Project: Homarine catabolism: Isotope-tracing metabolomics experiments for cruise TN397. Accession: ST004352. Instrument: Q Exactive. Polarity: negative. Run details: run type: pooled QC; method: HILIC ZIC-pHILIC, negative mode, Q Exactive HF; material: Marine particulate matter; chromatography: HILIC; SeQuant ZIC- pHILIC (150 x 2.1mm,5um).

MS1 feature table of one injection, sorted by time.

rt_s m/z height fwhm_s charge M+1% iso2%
847 208.9496 6.0e4 18 - - -
847 256.9467 4.9e4 42 - - -
848 132.9834 3.9e5 119 - - -
850 95.9790 2.0e5 27 - - -
850 129.0911 1.2e5 70 - - -
851 116.9275 1.3e5 25 - - -
851 222.9297 3.9e4 36 - - -
851 174.9403 3.6e4 18 - - -
854 61.0165 4.3e5 5 - - -
855 200.9859 6.8e4 12 - - -
858 168.9806 8.5e4 9 - - -
861 76.9902 2.9e5 59 - - -
861 148.9610 2.8e5 110 - - -
861 206.9521 1.4e5 77 - - -
861 259.0227 7.7e4 21 - - -
861 61.0431 3.7e4 11 - - -
862 122.0349 6.5e4 8 - - -
862 116.0343 3.5e4 12 - - -
863 75.9934 2.5e5 147 - - -
864 337.9063 3.8e4 21 - - -
864 143.0705 3.7e4 38 - - -
865 143.1069 1.6e5 34 - - -
865 223.0458 7.3e4 11 - - -
868 93.0002 6.5e4 62 - - -
869 214.9336 3.4e4 20 - - -
875 137.9399 3.7e5 4 - - -
875 138.9368 3.3e5 4 - - -
875 158.0075 3.2e5 224 - - -
880 218.8939 4.7e5 5 - - -
881 407.8893 4.5e5 13 - - -
882 195.9310 4.6e5 20 - - -
882 81.9522 2.8e5 7 - - -
883 95.9511 4.4e5 13 - - -
886 314.8757 4.2e5 7 - - -
887 213.0731 2.9e5 7 - - -
891 93.0334 4.5e5 15 - - -
891 249.9767 3.3e5 31 - - -
891 138.9364 3.1e5 6 - - -
891 218.8936 2.9e5 16 - - -
894 101.0597 4.0e5 46 - - -
894 61.1150 4.0e5 22 - - -
895 138.9368 3.6e5 12 - - -
895 226.0542 3.1e5 279 - - -
896 255.2330 1.8e5 13 - - -
897 73.0283 3.8e5 180 - - -
897 92.0495 1.8e5 18 - - -
898 129.0911 1.8e5 14 - - -
899 115.0390 1.8e5 7 - - -
901 118.9410 4.6e5 18 - - -
902 154.9648 1.4e5 9 - - -
902 283.2644 1.2e5 16 - - -
902 249.9703 1.1e5 7 - - -
903 61.0023 1.8e5 8 - - -
903 76.9688 1.7e5 103 - - -
903 96.9783 9.7e4 6 - - -
904 128.0343 1.4e5 33 - - -
904 138.0188 1.2e5 9 - - -
904 92.0243 1.0e5 10 - - -
904 112.9982 1.0e5 19 - - -
904 124.0506 8.9e4 7 - - -
905 107.0352 3.2e5 5 - - -
905 132.0558 1.1e5 9 - - -
907 95.9790 1.6e5 179 - - -
907 93.0002 7.1e4 13 - - -
907 237.1245 5.1e4 7 - - -
909 191.0192 1.8e5 14 - - -
909 184.9756 1.1e5 9 - - -
910 157.0114 4.5e4 8 - - -
911 272.8549 4.3e4 10 - - -
914 256.8770 3.8e4 19 - - -
915 212.2357 4.4e4 5 - - -
915 165.0186 4.0e4 5 - - -
916 228.0697 5.8e4 16 - - -
917 158.0158 3.4e4 10 - - -
920 61.0044 7.6e4 8 - - -
920 129.9678 3.5e4 11 - - -
921 128.9670 1.7e5 15 - - -
921 165.0401 3.6e4 47 - - -
923 61.9959 3.9e5 17 - - -
923 61.0050 6.3e4 21 - - -
923 97.9720 4.0e4 14 - - -
923 256.2363 3.6e4 10 - - -
924 214.0812 9.6e4 17 - - -
925 210.9079 6.3e4 48 - - -
925 215.0094 4.3e4 23 - - -
925 337.9063 3.7e4 9 - - -
925 103.0390 3.5e4 17 - - -
926 115.0754 4.2e5 482 - - -
926 165.0186 3.5e4 9 - - -
927 199.1699 3.9e4 43 - - -
928 92.9588 6.8e4 52 - - -
928 186.9579 3.5e4 11 - - -
929 96.9837 3.7e4 34 - - -
931 194.9302 8.3e4 36 - - -
931 61.0431 3.5e4 10 - - -
935 71.0127 6.1e4 138 - - -
935 173.0085 4.5e4 14 - - -
935 195.9309 3.5e4 26 - - -
937 268.8990 4.0e4 11 - - -
941 61.0271 9.5e4 26 - - -
942 61.0165 4.1e5 8 - - -
942 175.0241 2.2e5 9 - - -
943 61.9969 3.6e5 7 - - -
943 211.9122 4.2e4 12 - - -
944 196.9276 3.5e4 19 - - -
946 116.9275 1.9e5 35 - - -
947 61.0012 2.2e5 7 - - -
948 198.0782 6.0e4 8 - - -
948 97.9720 3.4e4 36 - - -
949 132.9833 3.5e5 35 - - -
949 240.8709 7.8e4 20 - - -
949 238.8700 7.2e4 20 - - -
950 100.9845 1.0e5 51 - - -
950 234.8722 7.6e4 13 - - -
950 151.0392 3.6e4 12 - - -
951 122.0349 2.0e5 7 - - -
951 131.0354 2.0e5 6 - - -
951 90.0086 2.0e5 4 - - -
951 130.0401 1.9e5 6 - - -
951 118.0401 1.6e5 5 - - -
951 133.0510 1.5e5 7 - - -
951 93.0083 1.4e5 6 - - -
951 159.0668 1.0e5 8 - - -
951 89.0134 7.8e4 4 - - -
951 116.0244 6.7e4 8 - - -
951 172.0622 6.4e4 7 - - -
951 187.0619 5.3e4 8 - - -
951 134.0714 4.2e4 8 - - -
951 201.0777 3.9e4 8 - - -
951 135.0668 3.5e4 13 - - -
951 164.0459 3.5e4 7 - - -
952 148.0508 1.9e5 10 - - -
952 161.0461 6.8e4 7 - - -
952 117.0910 5.6e4 88 - - -
952 138.0300 5.2e4 10 - - -
952 94.9920 4.7e4 32 - - -
952 173.0462 4.4e4 9 - - -
952 135.0303 3.6e4 7 - - -
954 166.0536 1.6e5 168 - - -
954 61.0270 8.8e4 16 - - -
954 61.0045 7.9e4 9 - - -
954 237.8711 6.9e4 19 - - -
954 239.8713 5.2e4 13 - - -
954 236.8703 4.2e4 13 - - -
954 242.8730 4.2e4 20 - - -
954 156.8942 3.5e4 6 - - -
955 116.0788 4.3e4 23 - - -
955 162.8927 3.5e4 20 - - -
958 132.9833 4.3e5 44 - - -
958 136.0507 2.7e5 4 - - -
958 66.0085 2.2e5 17 - - -
958 123.0553 2.2e5 7 - - -
958 163.0618 2.1e5 8 - - -
958 76.9868 1.9e5 10 - - -
958 65.9974 1.2e5 16 - - -
958 114.0186 1.2e5 58 - - -
958 125.0346 1.1e5 7 - - -
958 69.0082 1.1e5 16 - - -
958 177.0777 7.9e4 15 - - -
958 152.0457 7.8e4 7 - - -
958 96.0080 7.4e4 27 - - -
958 123.0190 5.5e4 14 - - -
958 98.0348 5.3e4 19 - - -
958 160.0509 4.9e4 14 - - -
958 120.0193 4.4e4 8 - - -
958 115.0139 4.1e4 6 - - -
959 92.0243 4.0e5 6 - - -
959 148.0508 3.2e5 4 - - -
959 145.0511 2.9e5 7 - - -
959 120.0557 2.9e5 5 - - -
959 82.0287 2.8e5 6 - - -
959 105.0447 2.6e5 5 - - -
959 131.0354 2.6e5 5 - - -
959 110.0349 2.1e5 5 - - -
959 134.0350 2.0e5 5 - - -
959 130.0401 2.0e5 5 - - -
959 121.0509 2.0e5 7 - - -
959 111.0553 2.0e5 13 - - -
959 97.0396 1.9e5 25 - - -
959 107.0240 1.9e5 4 - - -
959 86.0236 1.9e5 55 - - -
959 99.0189 1.7e5 27 - - -
959 171.0669 1.7e5 6 - - -
959 157.0512 1.6e5 6 - - -
959 159.0668 1.5e5 6 - - -
959 150.0664 1.5e5 6 - - -
959 108.0193 1.4e5 8 - - -
959 175.0618 1.3e5 5 - - -
959 214.0809 1.2e5 12 - - -
959 116.0244 1.1e5 7 - - -
959 121.0397 1.1e5 6 - - -
959 147.0668 1.1e5 7 - - -
959 138.0664 1.0e5 9 - - -
959 189.0777 9.7e4 8 - - -
959 149.0461 9.3e4 7 - - -
959 119.0241 9.1e4 7 - - -
959 210.0592 8.7e4 28 - - -
959 67.0289 8.4e4 14 - - -
959 146.0715 8.0e4 6 - - -
959 94.0287 7.6e4 18 - - -
959 89.0134 7.5e4 5 - - -
959 146.0352 6.9e4 4 - - -
959 108.0557 6.9e4 5 - - -
959 72.0079 6.7e4 25 - - -
959 133.0398 5.8e4 6 - - -
959 135.0555 5.8e4 6 - - -
959 139.0504 5.7e4 29 - - -
959 127.0503 5.3e4 28 - - -
959 173.0825 5.1e4 6 - - -
959 110.0237 5.1e4 15 - - -
959 172.9572 4.7e4 16 - - -
959 143.0705 4.4e4 29 - - -
959 99.9247 4.2e4 17 - - -
960 140.9647 9.2e4 33 - - -
961 61.0431 4.2e4 9 - - -
964 133.9842 1.2e5 58 - - -
964 157.0113 6.3e4 212 - - -
966 61.1149 1.8e5 11 - - -
966 135.9442 1.1e5 27 - - -
967 128.0343 7.6e4 64 - - -
967 82.9598 4.8e4 60 - - -
968 215.0094 3.8e4 7 - - -
968 188.9541 3.6e4 9 - - -
969 122.0349 2.5e5 6 - - -
969 90.0086 2.5e5 8 - - -
969 133.0510 2.2e5 8 - - -
969 175.0618 1.5e5 15 - - -
969 187.0619 1.1e5 14 - - -
969 89.0134 1.1e5 15 - - -
969 189.0777 1.0e5 11 - - -
969 172.0622 8.5e4 15 - - -
969 214.0806 8.4e4 17 - - -
969 174.0666 5.5e4 13 - - -
969 216.0888 5.5e4 14 - - -
969 237.1243 4.4e4 27 - - -
969 132.0194 3.9e4 14 - - -
969 200.0937 3.8e4 7 - - -
969 133.0591 3.5e4 6 - - -
971 92.0243 4.3e5 8 - - -
971 136.0507 2.8e5 7 - - -
971 81.0447 2.7e5 12 - - -
971 66.0085 2.7e5 7 - - -
971 148.0508 2.5e5 12 - - -
971 95.0240 2.3e5 18 - - -
971 107.0240 1.9e5 6 - - -
971 93.0083 1.9e5 7 - - -
971 150.0665 1.6e5 11 - - -
971 111.0189 1.1e5 26 - - -
971 125.0347 1.1e5 12 - - -
971 69.0082 1.0e5 9 - - -
971 113.0346 9.4e4 33 - - -
971 137.0348 8.0e4 16 - - -
971 94.0036 6.1e4 7 - - -
971 112.0394 4.6e4 45 - - -
971 211.9119 3.8e4 15 - - -
972 67.0289 8.7e4 13 - - -
972 166.0615 6.6e4 10 - - -
972 110.0431 5.9e4 13 - - -
972 120.0192 4.5e4 16 - - -
972 80.0106 4.3e4 7 - - -
972 151.0506 3.8e4 15 - - -
973 112.9982 1.2e5 103 - - -
973 61.0271 7.7e4 27 - - -
974 186.0779 1.0e5 12 - - -
974 110.0237 4.2e4 21 - - -
974 256.9468 3.8e4 5 - - -
975 61.0036 5.2e4 15 - - -
976 61.0174 2.6e5 9 - - -
976 157.0512 2.1e5 9 - - -
976 118.0400 2.0e5 5 - - -
976 124.0506 2.0e5 18 - - -
976 171.0670 1.5e5 8 - - -
976 147.0668 1.3e5 12 - - -
976 162.0665 1.3e5 15 - - -
976 116.0244 1.0e5 14 - - -
976 149.0460 9.4e4 11 - - -
976 146.0351 8.2e4 7 - - -
976 161.0461 8.2e4 12 - - -
976 177.0776 7.5e4 12 - - -
976 202.0731 6.6e4 8 - - -
976 72.9919 5.7e4 44 - - -
976 138.0300 5.5e4 28 - - -
976 160.0622 3.5e4 13 - - -
977 145.0511 3.7e5 4 - - -
977 131.0353 3.0e5 4 - - -
977 120.0557 2.9e5 16 - - -
977 105.0447 2.9e5 15 - - -
977 163.0618 2.6e5 5 - - -
977 121.0509 2.3e5 13 - - -
977 134.0350 2.2e5 13 - - -
977 130.0401 2.2e5 8 - - -
977 159.0668 1.6e5 5 - - -
977 133.0398 8.4e4 14 - - -
977 140.0456 6.3e4 17 - - -
977 135.0554 6.2e4 21 - - -
977 190.0729 5.4e4 13 - - -
977 191.0933 3.8e4 13 - - -
977 151.0391 3.8e4 35 - - -
977 88.0393 3.5e4 10 - - -
978 172.9572 4.0e4 35 - - -
979 80.9157 7.6e4 39 - - -
980 135.9441 1.3e5 12 - - -
980 173.0825 6.0e4 20 - - -
980 164.0459 5.5e4 14 - - -
981 96.0556 9.8e4 18 - - -
981 152.0458 6.9e4 4 - - -
981 150.0301 4.4e4 6 - - -
981 115.0503 4.2e4 8 - - -
983 129.0911 1.3e5 147 - - -
983 113.0233 3.5e4 42 - - -
983 127.0390 3.4e4 11 - - -
985 136.0507 1.7e5 6 - - -
985 148.0507 1.6e5 5 - - -
985 131.0354 1.3e5 5 - - -
986 122.0349 1.5e5 6 - - -
986 134.8937 1.1e5 46 - - -
986 125.0346 7.8e4 6 - - -
986 147.0668 7.6e4 4 - - -
987 61.9968 3.9e5 4 - - -
987 116.0343 3.8e4 19 - - -
988 214.0804 7.6e4 24 - - -
990 61.0013 2.3e5 5 - - -
990 100.9845 1.0e5 48 - - -
994 66.0084 2.0e5 6 - - -
994 107.0240 1.3e5 6 - - -
994 121.0396 7.9e4 4 - - -
994 69.0082 6.8e4 6 - - -
995 143.0704 3.5e4 11 - - -
996 199.1700 4.0e4 17 - - -
998 61.0269 7.2e4 15 - - -
998 102.9876 3.6e4 48 - - -
998 174.9406 4.0e4 9 - - -
999 214.0804 8.4e4 48 - - -
999 237.1242 4.3e4 35 - - -
1000 122.0347 1.1e5 6 - - -
1000 96.0556 6.6e4 10 - - -
1000 99.9246 4.9e4 36 - - -
1001 61.0043 5.3e4 23 - - -
1002 147.0668 8.5e4 8 - - -
1002 144.0558 5.8e4 7 - - -
1002 119.0241 5.1e4 7 - - -
1002 89.0133 4.6e4 9 - - -
1002 133.0398 4.1e4 8 - - -
1002 108.0556 3.8e4 7 - - -
1003 61.0091 3.7e4 8 - - -
1004 68.0129 4.2e5 4 - - -
1004 92.0242 3.6e5 7 - - -
1004 132.0557 3.3e5 7 - - -
1004 136.0507 2.5e5 7 - - -
1004 145.0511 2.5e5 7 - - -
1004 82.0287 2.4e5 7 - - -
1004 81.0446 2.2e5 4 - - -
1004 122.0349 2.1e5 4 - - -
1004 148.0508 2.1e5 7 - - -
1004 134.0350 1.8e5 7 - - -
1004 90.0086 1.6e5 5 - - -
1004 120.0557 1.6e5 8 - - -
1004 107.0240 1.6e5 7 - - -
1004 99.0189 1.5e5 94 - - -
1004 131.0354 1.5e5 13 - - -
1004 163.0618 1.4e5 6 - - -
1004 93.0083 1.4e5 7 - - -
1004 133.0509 1.3e5 9 - - -
1004 108.0192 1.3e5 6 - - -
1004 121.0509 1.3e5 8 - - -
1004 118.0400 1.2e5 7 - - -
1004 150.0664 1.2e5 14 - - -
1004 157.0511 1.2e5 8 - - -
1004 130.0400 1.2e5 14 - - -
1004 125.0346 1.1e5 7 - - -
1004 138.0664 1.1e5 6 - - -
1004 159.0668 9.0e4 14 - - -
1004 175.0618 8.8e4 8 - - -
1004 162.0665 8.3e4 6 - - -
1004 149.0460 6.9e4 7 - - -
1004 171.0668 6.9e4 8 - - -
1004 112.0393 5.5e4 26 - - -
1004 187.0620 4.9e4 11 - - -
1004 123.0188 3.6e4 9 - - -
1004 110.0237 3.6e4 18 - - -
1005 61.0360 9.9e4 47 - - -
1005 61.0036 5.3e4 13 - - -
1007 61.9981 8.1e4 13 - - -
1009 61.9959 4.2e5 32 - - -
1009 199.1699 3.6e4 8 - - -
1011 66.0085 7.6e4 10 - - -
1011 212.2359 4.2e4 25 - - -
1011 211.9113 4.2e4 6 - - -
1011 139.0505 3.6e4 6 - - -
1012 107.0352 3.6e5 7 - - -
1012 105.0447 1.3e5 9 - - -
1012 120.0556 1.2e5 7 - - -
1012 121.0509 8.2e4 7 - - -
1012 130.0401 7.4e4 11 - - -
1012 134.0350 7.2e4 12 - - -
1012 116.0243 4.4e4 7 - - -
1012 263.9118 3.6e4 8 - - -
1012 133.0510 9.1e4 8 - - -
1013 100.0029 5.3e4 69 - - -
1015 61.0041 5.5e4 13 - - -
